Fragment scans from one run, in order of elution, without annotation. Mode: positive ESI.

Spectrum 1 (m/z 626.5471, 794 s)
	626.5483 : 100
	179.0676 : 7
	611.5759 : 5
	608.5818 : 3
	257.1795 : 1

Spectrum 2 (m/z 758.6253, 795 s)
	758.6219 : 100
	713.5854 : 9
	726.5948 : 5
	728.6176 : 5
	733.4387 : 4
	714.5786 : 3
	714.4581 : 3
	713.5097 : 3
	729.5569 : 1
	677.5778 : 1

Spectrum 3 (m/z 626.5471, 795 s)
	626.5458 : 100
	305.1674 : 6
	271.2032 : 5
	608.5269 : 4
	611.5739 : 3
	552.3828 : 3
	612.0770 : 2
	610.5761 : 1
	572.3824 : 1

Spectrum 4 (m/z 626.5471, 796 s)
	626.5446 : 100
	60.0448 : 48
	203.1767 : 24
	250.1053 : 23
	274.2499 : 16
	282.2785 : 14
	159.0768 : 13
	187.1449 : 11
	303.2803 : 10
	420.3123 : 8
	55.0522 : 7
	121.0496 : 4
	203.2204 : 1

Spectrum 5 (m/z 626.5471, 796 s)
	109.1004 : 100
	69.0711 : 83
	313.2642 : 43
	304.1847 : 37
	120.0387 : 36
	117.0685 : 14

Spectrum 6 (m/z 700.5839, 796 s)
	700.5847 : 100
	503.3069 : 4
	654.5322 : 4
	668.5576 : 4
	563.3895 : 3
	668.5259 : 2
	646.4286 : 2
	655.5636 : 1
	669.5613 : 1
	665.5508 : 1

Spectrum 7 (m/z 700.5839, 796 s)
	700.5835 : 100
	669.5534 : 72
	668.5563 : 41
	670.5677 : 21
	162.0891 : 18
	654.5286 : 11
	448.3339 : 11
	306.2437 : 10
	398.2621 : 9
	548.4704 : 8
	671.5690 : 8
	626.5665 : 8
	656.5252 : 7
	155.0831 : 7
	315.2409 : 5
	655.5308 : 5
	669.7237 : 5
	642.5908 : 4

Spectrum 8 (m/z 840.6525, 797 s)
	840.6500 : 100
	109.0989 : 17
	502.3270 : 16
	193.1316 : 10
	634.4976 : 10
	57.0686 : 9
	163.1102 : 9
	512.3174 : 8
	181.1194 : 8
	372.2508 : 8
	660.5931 : 6
	486.1766 : 6
	165.1245 : 6
	460.3247 : 5
	488.3168 : 4
	733.5038 : 3
	664.5219 : 2
	688.5414 : 2

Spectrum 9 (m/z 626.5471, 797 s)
	626.5466 : 100
	237.1585 : 4
	590.5767 : 2
	282.2769 : 2
	213.1636 : 2
	290.2447 : 2
	290.3099 : 1
	612.5538 : 1
	329.3077 : 1

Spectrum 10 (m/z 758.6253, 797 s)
	758.6255 : 100
	356.1419 : 13
	463.4321 : 7
	726.6098 : 5
	713.5925 : 3
	696.5907 : 1
	714.5811 : 1

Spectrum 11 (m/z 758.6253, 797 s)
	758.6262 : 100
	727.6024 : 24
	714.5820 : 23
	729.6179 : 15
	488.3871 : 14
	581.3727 : 11
	715.5867 : 11
	479.3293 : 10
	680.5537 : 10
	363.1786 : 10
	260.1602 : 8
	603.4901 : 8
	695.5718 : 8
	713.5815 : 7
	339.2695 : 7
	642.5413 : 5
	712.5741 : 5
	643.5464 : 5

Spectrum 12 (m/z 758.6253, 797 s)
	713.5826 : 100
	727.6062 : 69
	268.2612 : 44
	714.5790 : 42
	694.5550 : 36
	728.5999 : 33
	712.5659 : 33
	229.0651 : 33
	474.1645 : 33
	667.5454 : 32
	715.6000 : 26
	708.5815 : 25
	666.5388 : 25
	695.5734 : 17
	153.0867 : 17
	669.5343 : 15
	696.0388 : 11
	726.6034 : 11

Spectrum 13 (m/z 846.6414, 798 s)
	846.6432 : 100
	293.2122 : 3
	500.3584 : 3
	210.1342 : 1
	449.3363 : 1
	282.2783 : 1

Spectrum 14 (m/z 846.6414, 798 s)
	846.6421 : 100
	418.3617 : 9
	201.1613 : 5
	636.5605 : 5
	230.1293 : 2
	246.0240 : 2
	519.4210 : 2
	388.2133 : 2
	508.3691 : 2
	504.2870 : 2
	306.2034 : 2
	433.3805 : 1
	650.5151 : 1
	502.4184 : 1
	478.2863 : 1
	195.1191 : 1
	829.6455 : 1
	564.6599 : 1

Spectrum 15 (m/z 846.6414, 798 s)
	846.6406 : 100
	126.0278 : 25
	81.0697 : 25
	99.0420 : 22
	91.0516 : 22
	418.3664 : 22
	185.0400 : 20
	430.2585 : 19
	112.0116 : 19
	156.0375 : 16
	193.0956 : 15
	84.0174 : 15
	713.5769 : 14
	113.0193 : 14
	435.3907 : 13
	419.3655 : 11
	432.3770 : 11
	480.2979 : 11

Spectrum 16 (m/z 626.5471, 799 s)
	626.5471 : 100
	272.2316 : 3
	133.0847 : 1
	415.2495 : 1
	454.4147 : 1
	397.2348 : 1

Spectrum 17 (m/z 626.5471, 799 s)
	626.5463 : 100
	125.0435 : 23
	609.5443 : 13
	254.2469 : 11
	185.1342 : 10
	236.2298 : 8
	82.0258 : 7
	288.2292 : 7
	276.2280 : 6
	106.0749 : 5
	260.2313 : 4
	392.3377 : 4
	304.2816 : 3
	251.2346 : 2
	261.2019 : 2
	290.7611 : 2

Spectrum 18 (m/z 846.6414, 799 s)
	846.6406 : 100
	334.2198 : 1
	803.5030 : 1
	703.4955 : 1
	561.3621 : 1
	713.5909 : 1

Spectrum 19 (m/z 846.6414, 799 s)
	846.6398 : 100
	274.2143 : 7
	418.3640 : 7
	803.5800 : 4
	185.0377 : 4
	527.4260 : 3
	186.0482 : 3
	684.5912 : 3
	464.3222 : 2
	285.2182 : 2
	432.3903 : 2
	685.5952 : 2
	632.5305 : 2
	763.5074 : 1
	502.4236 : 1
	708.3965 : 1
	480.2874 : 1
	481.3005 : 1

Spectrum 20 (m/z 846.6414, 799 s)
	846.6423 : 100
	157.0475 : 40
	185.0419 : 36
	494.3096 : 29
	418.3611 : 27
	376.3101 : 27
	404.3417 : 26
	299.2294 : 20
	432.3768 : 20
	298.1004 : 19
	126.0272 : 15
	547.3950 : 14
	481.2808 : 13
	81.0172 : 13
	480.2891 : 12
	684.5994 : 12
	665.4679 : 11
	462.2768 : 10

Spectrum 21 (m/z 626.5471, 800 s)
	626.5437 : 100
	120.0426 : 10
	152.0695 : 7
	258.2234 : 5
	374.3344 : 5
	321.2541 : 3
	611.3001 : 3
	147.1174 : 3
	608.5521 : 3

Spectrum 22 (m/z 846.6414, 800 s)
	846.6382 : 100
	211.0925 : 6
	265.1929 : 5
	247.0500 : 3
	481.2841 : 3
	300.2767 : 3
	494.2638 : 3
	650.4561 : 3
	457.3924 : 3
	696.4239 : 2
	180.9040 : 2
	517.3872 : 2
	640.6221 : 1
	823.1822 : 1

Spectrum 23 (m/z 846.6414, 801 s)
	846.6440 : 100
	418.3674 : 29
	419.3668 : 28
	494.3060 : 21
	258.0560 : 21
	95.0103 : 19
	282.2757 : 18
	67.0551 : 14
	358.3473 : 13
	262.2518 : 10
	331.2246 : 10
	666.5793 : 9
	504.4119 : 8
	650.4487 : 7
	186.0440 : 7
	651.4595 : 6
	507.2645 : 6
	474.3853 : 5

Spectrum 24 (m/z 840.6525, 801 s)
	840.6522 : 100
	155.1072 : 3
	682.6344 : 1
	805.5606 : 1
	413.2375 : 1
	660.5913 : 1

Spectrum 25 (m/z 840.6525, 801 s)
	840.6485 : 100
	196.1937 : 16
	203.0517 : 15
	661.5958 : 12
	502.3312 : 11
	69.0679 : 10
	503.3289 : 7
	424.2476 : 7
	149.0927 : 6
	194.1516 : 6
	486.3109 : 6
	541.3425 : 5
	513.3243 : 5
	475.3045 : 4
	330.2161 : 3
	660.5823 : 3
	190.1610 : 2
	750.6136 : 2

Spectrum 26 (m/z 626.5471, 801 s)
	626.5467 : 100
	123.1174 : 3
	207.1123 : 3
	583.4830 : 1

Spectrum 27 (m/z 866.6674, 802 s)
	866.6667 : 100
	688.5977 : 8
	612.5213 : 5
	833.5184 : 4
	849.6436 : 4
	646.5982 : 3
	492.3568 : 3
	391.2630 : 2
	669.5978 : 2
	603.4712 : 1
	389.2461 : 1
	598.5659 : 1
	629.5704 : 1

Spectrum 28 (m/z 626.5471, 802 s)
	626.5475 : 100
	154.0856 : 2
	330.3340 : 1

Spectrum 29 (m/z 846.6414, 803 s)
	846.6396 : 100
	316.1358 : 3
	303.2336 : 3
	566.4045 : 1

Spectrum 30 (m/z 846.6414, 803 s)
	846.6406 : 100
	185.0404 : 9
	418.3642 : 7
	167.0883 : 6
	494.3088 : 6
	791.5905 : 4
	60.0458 : 3
	668.5874 : 3
	521.3723 : 3
	404.3423 : 1

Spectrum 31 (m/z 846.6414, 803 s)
	846.6435 : 100
	418.3665 : 23
	171.1164 : 23
	114.0214 : 20
	684.5822 : 19
	137.0559 : 18
	667.5775 : 17
	138.0247 : 16
	580.4180 : 13
	511.3034 : 13
	652.4552 : 12
	283.2846 : 9
	411.2613 : 9
	419.3714 : 9
	504.6003 : 8
	800.5484 : 8
	185.0398 : 8
	484.4081 : 8

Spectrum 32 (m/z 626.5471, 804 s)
	626.5474 : 100
	291.1751 : 25
	142.9395 : 21
	110.0195 : 18
	178.1150 : 18
	197.0755 : 16
	145.1000 : 12
	120.0405 : 11
	184.2041 : 10
	519.1900 : 7
	74.0607 : 4
	374.3296 : 2
	142.9723 : 1
	566.2551 : 1

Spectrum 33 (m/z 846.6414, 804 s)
	846.6432 : 100
	230.2495 : 6
	684.6283 : 5
	819.6270 : 3
	418.3629 : 2

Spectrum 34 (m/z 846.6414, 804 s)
	846.6409 : 100
	603.4987 : 7
	492.2723 : 6
	407.3679 : 6
	69.9468 : 6
	126.9997 : 5
	404.3451 : 4
	666.5720 : 4
	209.1119 : 4
	355.1918 : 4
	802.1511 : 3
	283.2792 : 3
	646.4756 : 3
	421.3658 : 2
	495.3011 : 2
	418.3687 : 2
	829.6455 : 1
	667.5761 : 1

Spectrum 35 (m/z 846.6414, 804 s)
	846.6396 : 100
	418.3617 : 25
	84.0169 : 21
	202.0387 : 15
	494.3058 : 11
	306.9731 : 10
	316.1382 : 10
	299.1262 : 10
	83.0110 : 10
	241.2741 : 9
	518.3054 : 8
	95.0106 : 7
	229.1071 : 7
	383.1834 : 6
	477.3042 : 6
	419.3600 : 6
	421.3226 : 5
	830.6242 : 5

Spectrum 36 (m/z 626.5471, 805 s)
	626.5476 : 100
	318.2757 : 2
	466.2806 : 1
	158.9059 : 1
	342.2900 : 1

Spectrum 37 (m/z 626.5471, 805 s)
	626.5469 : 100
	131.0851 : 22
	136.0468 : 21
	246.2203 : 7
	610.4828 : 5
	374.2683 : 3

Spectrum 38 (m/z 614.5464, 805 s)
	59.0505 : 100
	113.9612 : 74
	99.0793 : 67
	55.0568 : 58
	110.0564 : 58
	69.0688 : 34
	111.0787 : 26
	146.0571 : 25
	94.0661 : 23
	134.0949 : 22
	82.0630 : 13
	271.0941 : 5

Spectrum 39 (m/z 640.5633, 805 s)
	640.5628 : 100
	70.0651 : 17
	123.1150 : 15
	311.2372 : 11
	318.3021 : 8
	622.6146 : 7
	606.0853 : 6
	295.2927 : 1

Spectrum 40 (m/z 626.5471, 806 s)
	626.5436 : 100
	93.0711 : 34
	380.2435 : 27
	444.3839 : 24
	582.7882 : 18
	176.1077 : 17
	585.5975 : 12
	448.2821 : 6

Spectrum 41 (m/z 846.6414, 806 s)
	846.6415 : 100
	684.5823 : 8
	93.0681 : 7
	494.3038 : 4
	186.1283 : 3
	811.5981 : 3
	546.4059 : 2
	705.4767 : 2
	672.4034 : 1
	666.5709 : 1

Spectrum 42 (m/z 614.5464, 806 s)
	614.5468 : 100
	245.2257 : 9
	194.1147 : 7
	415.2606 : 5
	598.5154 : 5
	180.1371 : 4
	233.2253 : 3
	272.1422 : 3
	362.3372 : 1
	60.0438 : 1

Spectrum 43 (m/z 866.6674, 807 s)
	866.6664 : 100
	705.6104 : 10
	687.5990 : 9
	291.2346 : 8
	70.0725 : 7
	686.5746 : 6
	438.3903 : 5
	314.2481 : 5
	398.3639 : 4
	330.2100 : 4
	503.3677 : 4
	647.5720 : 3
	688.6245 : 2
	823.6495 : 2
	706.6390 : 2
	448.4219 : 1
	849.6631 : 1

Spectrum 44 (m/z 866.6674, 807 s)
	866.6653 : 100
	645.5869 : 15
	83.0858 : 11
	356.3534 : 9
	610.5501 : 8
	500.3152 : 8
	646.6001 : 7
	686.5937 : 7
	687.5943 : 7
	537.9036 : 6
	462.4368 : 6
	570.5056 : 6
	255.2056 : 5
	162.1255 : 5
	269.1871 : 4
	651.5779 : 4
	272.2403 : 4
	157.0981 : 4

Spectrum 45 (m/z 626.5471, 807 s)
	626.5382 : 100
	69.0705 : 94
	237.2192 : 58
	121.1045 : 37
	125.0469 : 26
	276.2275 : 13
	110.0191 : 10

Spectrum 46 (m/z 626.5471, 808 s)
	626.5468 : 100
	260.2361 : 28
	299.2410 : 9
	283.1723 : 9
	177.1097 : 9
	611.5823 : 8
	278.2423 : 7
	610.5546 : 5
	415.2588 : 5
	612.5579 : 2

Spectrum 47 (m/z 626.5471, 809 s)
	81.0696 : 100
	55.0552 : 95
	91.0533 : 91
	107.0830 : 54
	294.3136 : 31
	71.0836 : 28

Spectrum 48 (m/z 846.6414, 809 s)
	846.6415 : 100
	253.0831 : 9
	687.5647 : 7
	445.1170 : 6
	714.5510 : 1

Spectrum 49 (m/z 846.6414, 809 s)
	846.6396 : 100
	60.0449 : 14
	494.1949 : 13
	598.5573 : 8
	333.2032 : 6
	535.3062 : 5
	717.5631 : 5
	494.4562 : 3
	445.2853 : 3
	491.2547 : 3
	519.3494 : 2
	701.4491 : 2
	801.5882 : 2

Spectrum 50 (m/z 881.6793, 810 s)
	881.6807 : 100
	288.2316 : 25
	659.6025 : 14
	643.5872 : 12
	864.6793 : 11
	701.6178 : 10
	109.0644 : 9
	341.2515 : 8
	702.6178 : 8
	332.2591 : 7
	822.6549 : 7
	720.6240 : 6
	644.5860 : 6
	272.2339 : 5
	865.6519 : 4
	232.2047 : 4
	442.2328 : 4
	701.9186 : 3

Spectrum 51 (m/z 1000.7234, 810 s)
	1000.7200 : 100
	524.4705 : 8
	547.5019 : 5
	630.4787 : 5
	64.0145 : 3

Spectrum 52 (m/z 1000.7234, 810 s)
	1000.7248 : 100
	490.3528 : 11
	347.2204 : 6
	855.6808 : 6
	866.6685 : 5
	427.1706 : 3

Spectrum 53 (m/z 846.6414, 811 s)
	846.6409 : 100
	371.0974 : 8
	685.6362 : 6
	699.6036 : 6
	828.6165 : 5
	650.4677 : 5
	687.4658 : 4
	803.6093 : 3
	723.5621 : 3
	613.3705 : 3
	267.9962 : 1
	842.4059 : 1

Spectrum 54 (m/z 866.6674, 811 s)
	866.6665 : 100
	645.5881 : 17
	402.2557 : 7
	229.1967 : 6
	222.1803 : 5
	123.0777 : 5
	820.6224 : 4
	648.5858 : 4
	687.6025 : 4
	499.3131 : 4
	686.5917 : 4
	669.5841 : 4
	332.2530 : 3
	297.1530 : 3
	689.6039 : 3
	782.5698 : 3
	354.2292 : 2
	852.6312 : 2

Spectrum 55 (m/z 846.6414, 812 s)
	846.6403 : 100
	355.0701 : 18
	271.1084 : 10
	73.0456 : 9
	666.6172 : 8
	279.1587 : 6
	298.2320 : 5
	341.0132 : 5
	523.4677 : 4
	371.0966 : 4
	479.2831 : 4
	340.1403 : 4
	491.2839 : 4
	418.2211 : 4
	367.1798 : 4
	565.2972 : 3
	341.1538 : 2
	604.5045 : 2

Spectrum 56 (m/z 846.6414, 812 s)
	418.3681 : 100
	846.6417 : 71
	59.0478 : 68
	156.0365 : 68
	84.0175 : 66
	281.0484 : 59
	73.0478 : 54
	74.0513 : 52
	495.3151 : 45
	285.1002 : 42
	669.5192 : 41
	667.4526 : 35
	830.6267 : 32
	537.2875 : 32
	113.0179 : 31
	203.0517 : 29
	726.5870 : 28
	83.0862 : 27

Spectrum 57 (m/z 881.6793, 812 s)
	881.6818 : 100
	703.6138 : 11
	719.6179 : 10
	702.6094 : 9
	701.6101 : 9
	864.6701 : 8
	290.2520 : 8
	737.4913 : 6
	276.2330 : 5
	248.2035 : 5
	866.6583 : 5
	642.5850 : 3
	469.2669 : 3
	880.1782 : 3
	822.6638 : 2
	823.6509 : 1

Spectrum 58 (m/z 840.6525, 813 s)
	840.6508 : 100
	243.0504 : 16
	219.1916 : 13
	96.0531 : 9
	678.5860 : 8
	81.0703 : 7
	317.2768 : 6
	538.5375 : 5
	463.3051 : 5
	273.2152 : 3
	502.3297 : 2
	617.5522 : 2
	618.5573 : 1

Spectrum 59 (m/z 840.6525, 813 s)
	840.6457 : 100
	679.5992 : 47
	157.0936 : 37
	502.3459 : 27
	262.2487 : 24
	259.2232 : 18
	587.3853 : 10
	613.4056 : 9
	206.1858 : 9
	561.9139 : 8
	295.2867 : 6
	503.3354 : 3
	679.6581 : 3

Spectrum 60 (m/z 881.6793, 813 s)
	881.6866 : 100
	332.2533 : 39
	702.6096 : 17
	659.6101 : 16
	864.6733 : 16
	720.6260 : 15
	150.0994 : 13
	703.6230 : 13
	701.6114 : 11
	702.6411 : 10
	863.6797 : 7
	288.2349 : 6
	698.4592 : 5
	684.6086 : 3
	262.2177 : 3
	686.6284 : 2
	703.0330 : 2
	877.1014 : 1

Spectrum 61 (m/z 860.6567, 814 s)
	860.6583 : 100
	826.5967 : 3
	687.5532 : 1
	846.0912 : 1

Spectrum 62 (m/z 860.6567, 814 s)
	860.6586 : 100
	81.0700 : 18
	207.0327 : 16
	454.3650 : 10
	351.1752 : 7
	338.2436 : 7
	611.4626 : 6
	440.2771 : 4
	190.1227 : 3
	492.0237 : 3
	814.4814 : 2

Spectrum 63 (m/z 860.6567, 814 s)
	860.6512 : 100
	419.3696 : 26
	579.3206 : 21
	294.1304 : 21
	83.0095 : 21
	418.3559 : 20
	415.1685 : 20
	95.0121 : 16
	202.0429 : 15
	66.0061 : 11
	112.0477 : 11
	488.4019 : 9
	632.4799 : 8
	824.6039 : 5
	685.6514 : 4
	682.5679 : 4
	255.1167 : 2

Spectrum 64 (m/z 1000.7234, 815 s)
	1000.7237 : 100
	724.1792 : 7
	617.4059 : 6
	912.7009 : 5
	550.5630 : 4
	841.6714 : 4
	984.7871 : 4
	777.5510 : 3
	449.2833 : 3
	855.6583 : 1
	320.2708 : 1

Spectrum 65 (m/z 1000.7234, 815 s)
	1000.7282 : 100
	676.5972 : 22
	221.1392 : 6
	173.1366 : 5
	854.6764 : 3
	855.7262 : 2
	998.5752 : 1

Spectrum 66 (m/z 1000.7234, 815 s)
	1000.7247 : 100
	855.6695 : 39
	854.6664 : 37
	126.0637 : 34
	698.4883 : 20
	363.1274 : 20
	502.3310 : 15
	956.6486 : 15
	149.0936 : 13
	249.2226 : 11
	688.4850 : 11
	984.6451 : 10
	857.6637 : 8
	173.1307 : 8
	834.6467 : 8
	851.3309 : 7
	856.6769 : 7
	617.4574 : 6

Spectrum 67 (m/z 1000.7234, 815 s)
	1000.7309 : 100
	866.6836 : 15
	982.7704 : 10
	854.6850 : 5
	338.3421 : 4
	885.5782 : 3

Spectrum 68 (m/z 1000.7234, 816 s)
	1000.7218 : 100
	264.8825 : 18
	308.2908 : 16
	945.7003 : 8
	958.6566 : 7
	404.3492 : 6
	855.6824 : 5
	498.2263 : 3
	955.5727 : 2
	854.7173 : 1

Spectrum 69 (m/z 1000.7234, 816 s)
	1000.7231 : 100
	854.6695 : 28
	255.2131 : 18
	867.6658 : 17
	429.2522 : 12
	855.6738 : 12
	425.8790 : 10
	264.8824 : 8
	155.0660 : 8
	856.6785 : 7
	351.1098 : 7
	145.1784 : 5
	588.4982 : 4
	857.0939 : 4
	350.1858 : 4
	999.0801 : 3
	649.3901 : 3
	842.6379 : 2

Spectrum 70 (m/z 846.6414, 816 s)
	846.6434 : 100
	371.0999 : 84
	445.1200 : 53
	181.1232 : 31
	372.0976 : 27
	461.3564 : 25
	87.0798 : 21
	520.1422 : 14
	747.5200 : 14
	299.0854 : 13
	504.1100 : 13
	373.0977 : 10
	429.0945 : 10
	341.0191 : 7
	297.0787 : 6
	221.0885 : 5
	281.0521 : 4

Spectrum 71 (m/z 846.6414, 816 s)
	846.6375 : 100
	355.0675 : 26
	281.0487 : 22
	429.0838 : 19
	223.0628 : 15
	356.0844 : 14
	300.2889 : 9
	357.0671 : 8
	430.0847 : 6
	691.6005 : 5
	386.1819 : 5
	513.3870 : 4
	341.0171 : 4
	527.3187 : 3
	765.5631 : 3
	390.2758 : 3
	801.5850 : 2
	594.5369 : 2

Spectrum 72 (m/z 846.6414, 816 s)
	73.0459 : 100
	266.9958 : 56
	281.0521 : 26
	846.6457 : 25
	325.9867 : 19
	119.0848 : 14
	651.4524 : 13
	341.0170 : 12
	496.3062 : 12
	147.1175 : 11
	211.0718 : 9
	356.0631 : 9
	432.2422 : 9
	207.0310 : 9
	503.2382 : 7
	488.4031 : 7
	269.0088 : 6
	421.2516 : 5

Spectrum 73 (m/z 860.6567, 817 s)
	860.6542 : 100
	700.6403 : 8
	582.5959 : 7
	609.2843 : 6
	843.6166 : 4
	677.4522 : 3
	560.4531 : 2
	646.4578 : 2
	234.1830 : 2
	483.8648 : 2
	650.5019 : 1
	773.4381 : 1

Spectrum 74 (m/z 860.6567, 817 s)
	860.6517 : 100
	203.0480 : 48
	418.3633 : 48
	700.5795 : 25
	277.0602 : 23
	83.0107 : 20
	508.3230 : 20
	433.3913 : 20
	125.0436 : 18
	282.2785 : 18
	740.6263 : 18
	648.5093 : 18
	420.3750 : 17
	315.2285 : 16
	510.2979 : 15
	651.4677 : 15
	680.5927 : 14
	95.0090 : 11

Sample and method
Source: Tunicata
Mass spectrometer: 6545 Q-TOF LC/MS
Preparation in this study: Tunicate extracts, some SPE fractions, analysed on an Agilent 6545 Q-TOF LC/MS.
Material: tunicate
Method: Agilent 6545 Q-TOF LC/MS
Title: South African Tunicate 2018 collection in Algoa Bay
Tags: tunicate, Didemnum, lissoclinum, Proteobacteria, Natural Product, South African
